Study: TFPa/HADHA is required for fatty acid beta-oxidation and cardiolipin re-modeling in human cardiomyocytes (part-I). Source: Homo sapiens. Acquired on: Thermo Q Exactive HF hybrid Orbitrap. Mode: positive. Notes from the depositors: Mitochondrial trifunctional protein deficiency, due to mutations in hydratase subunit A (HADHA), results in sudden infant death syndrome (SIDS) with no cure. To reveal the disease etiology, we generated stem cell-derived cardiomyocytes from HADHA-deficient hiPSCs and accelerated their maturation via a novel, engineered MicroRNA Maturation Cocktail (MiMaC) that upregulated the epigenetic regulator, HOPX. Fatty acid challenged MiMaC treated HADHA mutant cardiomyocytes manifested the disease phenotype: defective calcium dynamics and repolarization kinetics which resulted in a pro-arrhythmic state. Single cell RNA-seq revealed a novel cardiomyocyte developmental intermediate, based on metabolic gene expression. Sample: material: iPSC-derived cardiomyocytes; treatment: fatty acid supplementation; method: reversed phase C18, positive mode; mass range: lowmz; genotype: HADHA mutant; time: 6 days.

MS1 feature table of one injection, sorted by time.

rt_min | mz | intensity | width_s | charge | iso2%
5.91 | 203.407 | 3.8e5 | 4 | - | -
5.91 | 484.283 | 3.2e5 | 3 | - | -
5.91 | 188.638 | 1.6e5 | 3 | - | -
5.91 | 612.543 | 3.4e5 | 3 | - | -
5.91 | 190.162 | 2.6e5 | 5 | - | -
5.92 | 611.539 | 4.0e5 | 3 | - | -
5.92 | 258.098 | 3.2e5 | 2 | - | -
5.93 | 864.647 | 1.7e6 | 7 | - | -
5.93 | 775.544 | 1.1e6 | 6 | - | -
5.93 | 756.570 | 5.9e5 | 3 | - | -
5.93 | 741.562 | 5.0e5 | 6 | - | -
5.93 | 826.632 | 4.9e5 | 6 | - | -
5.93 | 807.637 | 3.4e5 | 4 | - | -
5.93 | 233.112 | 6.0e5 | 2 | - | -
5.93 | 194.640 | 1.9e5 | 3 | - | -
5.94 | 866.652 | 1.8e5 | 4 | - | -
5.94 | 182.141 | 1.6e5 | 4 | - | -
5.95 | 190.652 | 1.5e6 | 3 | - | -
5.95 | 190.897 | 1.1e6 | 3 | - | -
5.95 | 766.573 | 7.2e5 | 5 | 1 | -
5.95 | 190.903 | 6.5e5 | 3 | - | -
5.95 | 124.087 | 3.7e5 | 5 | - | -
5.95 | 182.137 | 3.2e5 | 3 | - | -
5.95 | 191.148 | 2.5e5 | 3 | - | -
5.96 | 798.590 | 1.1e6 | 4 | - | -
5.96 | 750.540 | 7.7e5 | 5 | 1 | -
5.96 | 800.555 | 6.5e5 | 4 | 1 | -
5.96 | 638.655 | 6.1e5 | 3 | 1 | -
5.96 | 191.153 | 1.6e5 | 2 | - | -
5.97 | 195.123 | 3.3e5 | 2 | - | -
5.97 | 804.590 | 2.8e5 | 3 | - | -
5.98 | 214.101 | 7.2e5 | 3 | - | -
5.98 | 787.100 | 5.6e5 | 2 | - | -
5.98 | 130.161 | 3.5e5 | 6 | - | -
5.99 | 131.162 | 2.1e6 | 10 | - | -
5.99 | 833.650 | 1.1e6 | 3 | 1 | -
5.99 | 202.914 | 2.3e5 | 3 | - | -
6.00 | 1193.908 | 4.6e5 | 3 | - | -
6.02 | 304.207 | 4.6e5 | 3 | - | -
6.03 | 811.100 | 1.6e6 | 3 | 1 | -
6.03 | 734.603 | 6.5e5 | 3 | - | -
6.03 | 197.658 | 5.2e5 | 4 | - | -
6.03 | 1194.415 | 4.9e5 | 3 | - | -
6.03 | 767.576 | 4.9e5 | 4 | - | -
6.03 | 878.584 | 3.8e5 | 4 | - | -
6.03 | 832.653 | 3.7e5 | 4 | - | -
6.03 | 184.073 | 1.4e6 | 5 | - | -
6.03 | 782.568 | 1.1e6 | 3 | 1 | -
6.03 | 816.401 | 6.4e5 | 3 | - | -
6.03 | 762.226 | 5.9e5 | 3 | - | -
6.03 | 826.571 | 5.2e5 | 2 | 1 | -
6.03 | 125.000 | 4.5e5 | 4 | - | -
6.03 | 788.214 | 4.0e5 | 4 | - | -
6.04 | 780.592 | 1.7e6 | 3 | 1 | -
6.04 | 799.602 | 1.6e6 | 5 | 2 | -
6.04 | 203.654 | 6.9e5 | 5 | - | -
6.04 | 766.572 | 5.7e5 | 3 | - | -
6.04 | 762.259 | 5.2e5 | 3 | - | -
6.04 | 816.366 | 4.4e5 | 5 | - | -
6.04 | 692.521 | 1.7e5 | 6 | - | -
6.05 | 826.632 | 1.7e6 | 5 | 1 | -
6.05 | 844.608 | 1.5e6 | 4 | 1 | -
6.05 | 740.560 | 1.1e6 | 4 | - | -
6.05 | 638.655 | 1.1e6 | 4 | 1 | -
6.05 | 652.672 | 5.8e5 | 2 | - | -
6.05 | 203.660 | 4.3e5 | 5 | - | -
6.05 | 203.905 | 3.0e5 | 6 | - | -
6.07 | 214.070 | 2.2e5 | 3 | - | -
6.08 | 864.648 | 1.6e6 | 6 | 1 | 17
6.08 | 839.635 | 8.2e5 | 4 | - | -
6.08 | 192.639 | 6.9e5 | 5 | - | -
6.08 | 192.644 | 4.4e5 | 5 | - | -
6.08 | 629.550 | 3.9e5 | 4 | - | -
6.08 | 192.890 | 3.2e5 | 3 | - | -
6.08 | 760.621 | 2.4e5 | 4 | - | -
6.11 | 857.674 | 1.7e5 | 4 | 1 | -
6.11 | 734.570 | 4.3e5 | 3 | 1 | -
6.11 | 785.587 | 2.0e5 | 3 | - | -
6.11 | 130.163 | 1.8e5 | 5 | - | -
6.12 | 584.525 | 1.4e6 | 7 | 1 | 6
6.12 | 776.616 | 1.3e6 | 6 | 1 | -
6.12 | 761.652 | 1.2e6 | 6 | - | -
6.12 | 820.620 | 8.3e5 | 4 | 1 | -
6.12 | 814.540 | 8.3e5 | 4 | 1 | -
6.12 | 786.600 | 7.7e5 | 5 | - | -
6.12 | 716.558 | 7.7e5 | 5 | 1 | -
6.12 | 589.481 | 6.5e5 | 5 | 1 | -
6.12 | 663.454 | 5.4e5 | 11 | - | -
6.12 | 833.650 | 5.1e5 | 4 | 1 | -
6.12 | 532.439 | 4.0e5 | 19 | - | -
6.12 | 663.575 | 3.5e5 | 2 | - | -
6.12 | 313.274 | 3.4e5 | 4 | - | -
6.12 | 371.240 | 3.2e5 | 2 | - | -
6.12 | 579.535 | 2.7e5 | 2 | - | -
6.12 | 304.214 | 2.7e5 | 3 | - | -
6.12 | 747.609 | 2.5e5 | 3 | - | -
6.12 | 415.212 | 2.5e5 | 2 | - | -
6.12 | 680.480 | 2.5e5 | 3 | - | -
6.12 | 840.574 | 2.0e5 | 2 | - | -
6.12 | 1074.305 | 2.0e5 | 3 | - | -
6.12 | 655.470 | 2.0e5 | 2 | - | -
6.12 | 199.656 | 2.0e5 | 3 | - | -
6.12 | 718.634 | 2.0e5 | 3 | - | -
6.12 | 804.589 | 1.9e5 | 2 | - | -
6.12 | 759.573 | 1.9e5 | 4 | - | -
6.12 | 158.154 | 1.8e5 | 3 | - | -
6.12 | 200.192 | 1.8e5 | 2 | - | -
6.12 | 617.514 | 1.7e5 | 3 | - | -
6.13 | 214.105 | 4.2e5 | 6 | - | -
6.13 | 214.069 | 3.0e5 | 4 | - | -
6.13 | 704.619 | 1.9e5 | 3 | - | -
6.13 | 210.058 | 1.8e5 | 2 | - | -
6.13 | 742.536 | 1.6e6 | 4 | 1 | -
6.13 | 302.145 | 4.7e5 | 6 | - | -
6.13 | 891.666 | 3.1e5 | 8 | 1 | -
6.13 | 524.540 | 2.4e5 | 3 | - | -
6.14 | 762.656 | 4.3e5 | 6 | 1 | -
6.14 | 214.953 | 1.7e5 | 4 | - | -
6.15 | 130.165 | 1.9e5 | 4 | - | -
6.15 | 213.231 | 1.7e5 | 4 | - | -
6.16 | 764.518 | 4.0e5 | 3 | - | -
6.16 | 684.203 | 3.9e5 | 3 | 1 | 43
6.16 | 317.115 | 2.1e5 | 5 | - | -
6.16 | 665.511 | 1.9e6 | 3 | 1 | 10
6.16 | 653.656 | 1.4e6 | 4 | 1 | 11
6.16 | 610.588 | 1.1e6 | 4 | 1 | -
6.16 | 778.573 | 8.1e5 | 5 | 1 | -
6.16 | 667.671 | 6.5e5 | 3 | 1 | -
6.16 | 129.102 | 5.8e5 | 26 | - | -
6.16 | 787.667 | 5.6e5 | 7 | - | -
6.16 | 837.684 | 4.5e5 | 6 | 1 | -
6.16 | 846.634 | 3.7e5 | 3 | 1 | -
6.16 | 688.587 | 2.7e5 | 4 | 1 | -
6.16 | 624.604 | 2.4e5 | 2 | - | -
6.16 | 604.506 | 2.4e5 | 3 | - | -
6.16 | 282.279 | 1.8e5 | 8 | - | -
6.17 | 1154.076 | 1.4e6 | 3 | 1 | 36
6.17 | 214.109 | 2.5e5 | 3 | - | -
6.17 | 681.485 | 2.5e5 | 3 | - | -
6.17 | 625.601 | 2.1e5 | 3 | - | -
6.17 | 639.640 | 1.8e5 | 3 | - | -
6.17 | 750.556 | 1.7e5 | 4 | 1 | -
6.18 | 778.618 | 4.3e5 | 4 | 1 | -
6.18 | 447.347 | 2.3e5 | 4 | - | -
6.18 | 138.091 | 2.1e5 | 6 | - | -
6.19 | 890.663 | 6.2e5 | 6 | - | -
6.19 | 756.634 | 3.7e5 | 4 | 1 | -
6.19 | 862.629 | 3.4e5 | 3 | 1 | -
6.19 | 803.635 | 3.4e5 | 9 | 1 | -
6.19 | 432.238 | 2.3e5 | 4 | - | -
6.19 | 141.635 | 1.8e5 | 4 | - | -
6.19 | 716.559 | 7.0e5 | 4 | 1 | -
6.19 | 393.290 | 4.1e5 | 17 | - | -
6.19 | 575.552 | 2.3e5 | 3 | - | -
6.19 | 493.408 | 2.0e5 | 3 | - | -
6.21 | 686.572 | 7.0e5 | 4 | 1 | -
6.21 | 802.632 | 5.3e5 | 12 | - | -
6.21 | 605.550 | 6.7e5 | 4 | 1 | -
6.21 | 186.639 | 6.1e5 | 4 | - | -
6.21 | 188.640 | 4.0e5 | 5 | - | -
6.21 | 186.644 | 3.8e5 | 4 | - | -
6.21 | 186.890 | 2.9e5 | 4 | - | -
6.21 | 188.645 | 2.5e5 | 5 | - | -
6.22 | 810.638 | 2.3e5 | 5 | - | -
6.22 | 419.315 | 2.2e5 | 7 | - | -
6.22 | 188.891 | 1.8e5 | 4 | - | -
6.23 | 550.556 | 1.4e6 | 5 | 1 | 14
6.23 | 769.555 | 1.3e6 | 7 | - | -
6.23 | 304.207 | 2.1e5 | 5 | - | -
6.23 | 533.442 | 1.6e5 | 2 | - | -
6.24 | 773.654 | 2.0e6 | 3 | 1 | 17
6.24 | 784.584 | 1.2e6 | 3 | 1 | -
6.24 | 735.573 | 2.0e5 | 3 | - | -
6.24 | 186.895 | 1.7e5 | 4 | - | -
6.24 | 822.600 | 3.7e5 | 3 | 1 | -
6.24 | 664.457 | 2.1e5 | 8 | - | -
6.25 | 805.679 | 9.3e5 | 3 | 1 | 16
6.25 | 821.652 | 3.1e5 | 4 | - | -
6.25 | 575.503 | 2.9e5 | 3 | 1 | -
6.25 | 337.274 | 1.7e5 | 4 | - | -
6.26 | 236.168 | 9.7e5 | 26 | - | -
6.26 | 853.677 | 8.3e5 | 3 | 1 | 19
6.26 | 794.566 | 5.0e5 | 8 | 1 | -
6.26 | 768.588 | 3.5e5 | 4 | 1 | -
6.26 | 790.529 | 3.5e5 | 3 | 1 | -
6.26 | 313.274 | 3.3e5 | 4 | - | -
6.26 | 593.570 | 2.9e5 | 4 | - | -
6.26 | 279.141 | 2.9e5 | 17 | - | -
6.26 | 680.618 | 2.2e5 | 3 | 1 | -
6.27 | 638.573 | 5.8e5 | 3 | 1 | -
6.27 | 214.105 | 3.2e5 | 8 | - | -
6.27 | 631.470 | 3.0e5 | 3 | 1 | -
6.27 | 214.070 | 2.8e5 | 3 | - | -
6.27 | 226.217 | 2.1e5 | 8 | - | -
6.28 | 592.566 | 6.7e5 | 4 | - | -
6.28 | 614.549 | 3.1e5 | 4 | 1 | -
6.28 | 827.662 | 1.9e5 | 4 | - | -
6.28 | 846.633 | 1.8e5 | 3 | - | -
6.28 | 214.033 | 1.6e5 | 5 | - | -
6.29 | 381.283 | 4.8e5 | 27 | - | -
